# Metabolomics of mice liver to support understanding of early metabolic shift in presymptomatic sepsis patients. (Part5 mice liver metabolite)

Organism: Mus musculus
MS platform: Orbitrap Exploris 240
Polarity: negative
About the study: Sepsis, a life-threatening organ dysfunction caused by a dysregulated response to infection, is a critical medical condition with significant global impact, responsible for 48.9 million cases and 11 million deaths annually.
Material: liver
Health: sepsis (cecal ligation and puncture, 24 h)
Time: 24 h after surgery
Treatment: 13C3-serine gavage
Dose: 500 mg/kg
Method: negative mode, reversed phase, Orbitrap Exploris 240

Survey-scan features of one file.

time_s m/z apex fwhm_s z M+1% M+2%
557 687.277 5.5e4 3 - - -
557 362.941 5.3e4 37 - - -
558 250.145 1.0e5 3 - - -
559 371.292 7.0e4 3 - - -
559 102.933 6.7e4 3 - - -
561 102.933 7.8e4 5 - - -
561 343.228 5.6e4 6 - - -
562 223.901 9.0e4 4 - - -
562 586.316 8.3e4 3 - - -
563 494.192 5.7e4 10 - - -
563 568.269 1.4e5 5 1 51 -
563 502.224 7.2e4 10 - - -
564 378.157 7.6e4 3 - - -
565 529.306 3.6e5 4 1 26 -
565 544.269 2.3e5 4 1 42 17
565 361.166 9.1e4 3 - - -
565 607.090 6.6e4 5 - - -
565 515.202 5.8e4 10 - - -
566 393.172 3.3e5 7 1 21 -
566 482.166 1.8e5 10 1 25 67
566 492.195 1.6e5 9 - - -
566 461.160 1.3e5 7 - - -
566 410.162 1.1e5 5 - - -
566 539.102 1.0e5 7 - - -
566 675.078 8.0e4 5 - - -
567 471.115 1.0e5 7 - - -
567 505.173 8.5e4 8 - - -
567 224.909 5.8e4 81 - - -
567 794.085 5.4e4 11 - - -
568 402.867 5.2e4 70 - - -
569 573.332 2.4e5 4 1 26 -
569 219.951 1.1e5 24 - - -
572 617.358 1.5e5 4 1 26 -
572 102.934 7.9e4 6 - - -
573 666.060 6.1e4 12 - - -
574 661.384 1.0e5 3 - - -
576 705.411 5.4e4 4 - - -
577 223.901 1.1e5 21 - - -
579 200.859 2.0e5 5 - - -
579 98.939 1.4e5 4 - - -
582 316.801 6.7e4 34 - - -
582 172.894 5.2e4 81 - - -
584 102.934 6.8e4 11 - - -
585 462.879 7.8e4 39 - - -
587 175.962 6.1e4 30 - - -
590 339.807 5.2e4 36 - - -
591 102.933 7.2e4 11 - - -
592 212.921 5.4e4 39 - - -
595 241.914 7.1e4 5 - - -
595 174.926 5.7e4 25 - - -
596 200.859 2.1e5 3 - - -
596 119.908 1.9e5 50 - - -
596 223.902 1.1e5 34 - - -
596 134.895 1.0e5 3 - - -
596 193.857 7.7e4 6 - - -
597 758.261 1.0e5 4 1 40 -
597 748.306 7.2e4 3 - - -
598 680.319 1.9e5 5 1 36 -
598 68.038 9.3e4 4 - - -
599 596.010 2.1e5 5 1 53 69
599 128.878 1.4e5 10 - - -
599 187.861 8.8e4 10 - - -
600 524.279 1.6e5 4 1 29 -
600 407.187 1.3e5 6 - - -
600 136.984 5.4e4 14 - - -
601 656.319 1.4e5 4 1 30 -
601 219.951 1.2e5 37 - - -
601 734.261 7.5e4 3 - - -
601 65.371 6.9e4 4 - - -
601 485.131 5.6e4 7 - - -
601 475.175 5.3e4 6 - - -
601 632.319 2.8e5 5 1 40 -
601 710.261 1.3e5 5 1 34 -
601 700.305 1.1e5 5 - - -
601 102.934 7.7e4 13 - - -
601 158.939 5.3e4 43 - - -
602 180.879 1.1e5 7 - - -
602 92.920 1.0e5 8 - - -
602 778.248 7.5e4 4 - - -
602 214.926 5.3e4 13 - - -
603 328.099 3.1e5 4 1 20 -
603 341.076 6.7e4 4 - - -
603 386.104 5.6e4 3 - - -
603 390.098 9.1e4 4 - - -
603 250.884 5.4e4 25 - - -
604 476.279 9.1e4 4 - - -
607 102.934 7.2e4 4 - - -
611 102.934 7.1e4 3 - - -
612 324.835 5.6e4 186 - - -
616 85.947 3.3e5 46 - - -
616 115.921 2.4e5 3 - - -
616 200.859 2.3e5 3 - - -
616 612.331 1.3e5 4 1 44 -
616 201.867 5.9e4 4 - - -
617 102.933 8.1e4 11 - - -
618 462.878 8.2e4 16 - - -
621 588.331 9.7e4 5 - - -
623 564.331 2.0e5 5 1 27 -
623 614.347 6.7e4 4 - - -
625 102.933 8.9e4 9 - - -
626 101.934 3.2e5 3 - - -
626 205.840 2.8e5 220 - - -
626 115.921 2.6e5 3 - - -
626 200.859 2.1e5 3 - - -
626 228.846 1.8e5 175 - - -
626 98.939 1.6e5 3 - - -
626 163.847 1.4e5 173 - - -
626 145.923 1.2e5 3 - - -
626 134.895 1.1e5 5 - - -
626 83.931 6.5e4 9 - - -
626 425.258 2.6e5 4 1 22 -
626 147.947 6.2e4 5 - - -
628 171.879 5.2e4 37 - - -
630 133.907 1.7e5 93 - - -
630 219.951 1.2e5 20 - - -
632 464.803 5.1e4 30 - - -
634 362.941 5.6e4 11 - - -
634 469.285 1.7e5 5 - - -
636 129.867 1.6e5 188 - - -
636 223.902 1.1e5 38 - - -
636 590.347 8.4e4 5 - - -
638 428.100 6.9e4 5 - - -
638 436.133 9.5e4 8 - - -
639 426.104 1.1e5 5 - - -
640 102.934 7.9e4 10 - - -
640 529.803 3.6e5 5 - - -
640 527.808 6.5e4 15 - - -
640 660.710 5.5e4 13 - - -
642 513.311 9.5e4 5 - - -
642 219.951 1.3e5 6 - - -
643 102.933 6.9e4 4 - - -
644 622.761 5.8e4 69 - - -
644 224.909 5.5e4 11 - - -
645 237.873 5.8e4 55 - - -
646 219.951 1.1e5 10 - - -
648 321.211 8.4e4 5 - - -
648 102.934 7.3e4 5 - - -
648 557.337 5.7e4 5 - - -
649 212.921 5.3e4 78 - - -
650 223.902 1.1e5 7 - - -
651 462.879 9.0e4 30 - - -
655 102.933 8.3e4 9 - - -
656 200.859 8.9e4 3 - - -
657 223.901 1.2e5 18 - - -
657 350.858 5.5e4 20 - - -
658 102.934 8.1e4 16 - - -
659 338.874 1.3e5 4 - - -
661 200.859 1.7e5 3 - - -
661 500.785 5.4e4 11 - - -
661 101.981 5.3e4 59 - - -
661 262.858 5.3e4 14 - - -
661 271.228 5.3e4 5 - - -
665 566.347 3.7e5 5 1 31 -
665 206.855 5.4e4 77 - - -
665 191.932 5.4e4 22 - - -
666 283.856 6.8e4 20 - - -
667 515.823 9.5e4 4 - - -
667 219.951 1.2e5 24 - - -
667 200.859 9.5e4 4 - - -
673 204.018 5.2e4 55 - - -
674 102.934 7.6e4 5 - - -
675 205.883 5.7e4 92 - - -
680 219.951 9.3e4 6 - - -
681 223.901 1.3e5 12 - - -
681 102.934 7.4e4 9 - - -
682 270.971 5.2e4 150 - - -
683 102.933 7.6e4 8 - - -
686 230.843 1.3e5 175 - - -
687 214.867 1.4e5 175 - - -
687 216.864 9.0e4 115 - - -
687 488.164 5.3e4 5 - - -
692 223.901 1.1e5 11 - - -
692 219.951 1.1e5 17 - - -
694 271.228 5.5e4 5 - - -
695 566.347 6.8e4 6 - - -
696 212.911 1.0e5 3 - - -
696 241.914 7.8e4 7 - - -
696 184.856 6.3e4 36 - - -
696 102.934 6.7e4 9 - - -
698 478.294 2.0e5 6 1 36 -
701 102.934 7.5e4 4 - - -
701 462.879 5.7e4 5 - - -
702 223.901 1.2e5 10 - - -
705 680.058 1.5e5 5 1 64 36
705 670.029 7.8e4 5 - - -
705 672.028 6.3e4 4 - - -
706 462.878 6.3e4 10 - - -
706 671.030 5.4e4 3 - - -
706 200.859 9.9e4 5 - - -
706 174.926 6.3e4 7 - - -
707 223.902 1.2e5 9 - - -
708 205.014 6.9e4 90 - - -
710 102.949 3.8e5 31 - - -
710 102.934 7.9e4 10 - - -
713 200.859 3.0e5 4 - - -
713 133.907 2.0e5 158 - - -
715 102.933 7.1e4 6 - - -
716 121.923 5.7e4 26 - - -
717 252.916 3.3e5 81 - - -
717 207.837 3.2e5 220 - - -
